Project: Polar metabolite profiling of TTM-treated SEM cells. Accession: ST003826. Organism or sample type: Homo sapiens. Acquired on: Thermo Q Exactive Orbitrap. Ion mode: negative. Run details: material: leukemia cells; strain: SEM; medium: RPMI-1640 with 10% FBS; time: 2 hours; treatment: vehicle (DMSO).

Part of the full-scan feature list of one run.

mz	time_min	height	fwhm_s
447.133	1.53	7.5e5	16
154.996	1.53	7.1e5	8
341.060	1.53	5.9e5	9
382.997	1.53	5.8e5	16
872.603	1.53	5.4e5	39
700.530	1.53	5.0e5	56
860.612	1.53	4.9e5	20
806.593	1.53	4.4e5	62
305.975	1.53	4.0e5	6
699.563	1.53	3.9e5	22
714.509	1.53	3.7e5	24
699.498	1.53	3.7e5	26
834.586	1.53	3.0e5	23
528.271	1.53	2.9e5	28
327.163	1.53	2.9e5	15
791.534	1.53	2.8e5	10
269.211	1.53	2.1e5	28
91.177	1.53	2.0e5	22
152.988	1.55	3.4e6	29
408.980	1.55	3.0e6	21
275.979	1.55	2.8e6	14
276.987	1.55	2.5e6	17
391.023	1.55	2.2e6	15
420.032	1.55	1.9e6	18
224.002	1.55	1.6e6	17
798.251	1.55	1.5e6	15
227.201	1.55	1.1e6	21
849.609	1.55	1.0e6	69
426.986	1.55	9.9e5	9
259.984	1.55	9.4e5	16
822.580	1.55	9.3e5	46
294.179	1.55	9.0e5	46
268.982	1.55	9.0e5	7
363.977	1.55	8.7e5	14
105.751	1.55	7.8e5	17
388.060	1.55	7.5e5	13
878.974	1.55	7.5e5	15
369.979	1.55	7.3e5	14
151.981	1.55	7.2e5	16
94.753	1.55	6.8e5	8
122.991	1.55	6.4e5	17
331.139	1.55	5.9e5	15
179.017	1.55	5.7e5	18
337.012	1.55	5.6e5	16
282.251	1.55	5.0e5	17
135.986	1.55	4.4e5	14
761.551	1.55	4.3e5	22
107.991	1.55	3.8e5	17
230.994	1.55	3.4e5	13
269.248	1.55	3.4e5	32
341.178	1.55	3.1e5	10
94.224	1.55	3.0e5	20
394.024	1.55	3.0e5	10
267.024	1.55	2.7e5	18
238.108	1.55	2.4e5	22
218.986	1.55	2.3e5	10
195.012	1.55	2.1e5	9
297.047	1.55	1.9e5	10
94.114	1.57	1.1e6	13
259.118	1.57	9.5e5	14
815.030	1.57	8.6e5	11
94.112	1.57	7.1e5	14
778.563	1.57	6.1e5	17
221.154	1.57	5.6e5	22
832.985	1.57	4.9e5	11
94.225	1.57	3.7e5	14
351.217	1.57	3.2e5	25
278.982	1.57	2.5e5	21
108.003	1.57	2.3e5	17
422.764	1.57	2.1e5	13
91.731	1.57	2.0e5	13
671.466	1.57	1.9e5	21
847.594	1.58	2.1e6	47
309.170	1.58	1.3e6	15
223.170	1.58	6.5e5	16
241.144	1.58	5.3e5	17
301.129	1.58	4.7e5	11
334.000	1.58	4.6e5	17
241.217	1.58	4.4e5	23
239.165	1.58	4.3e5	17
225.149	1.58	4.2e5	33
393.769	1.58	3.7e5	14
141.092	1.58	3.6e5	68
170.995	1.58	2.4e5	10
265.143	1.60	2.2e6	17
393.022	1.60	1.5e6	32
299.149	1.60	1.5e6	18
426.998	1.60	9.2e5	13
101.061	1.60	8.2e5	47
195.139	1.60	7.9e5	14
239.128	1.60	7.8e5	24
290.990	1.60	7.0e5	17
383.007	1.60	5.9e5	13
506.977	1.60	5.8e5	32
716.525	1.60	5.6e5	29
266.031	1.60	5.5e5	17
503.971	1.60	4.9e5	5
182.028	1.60	3.6e5	21
271.227	1.60	3.3e5	32
309.984	1.60	3.0e5	21
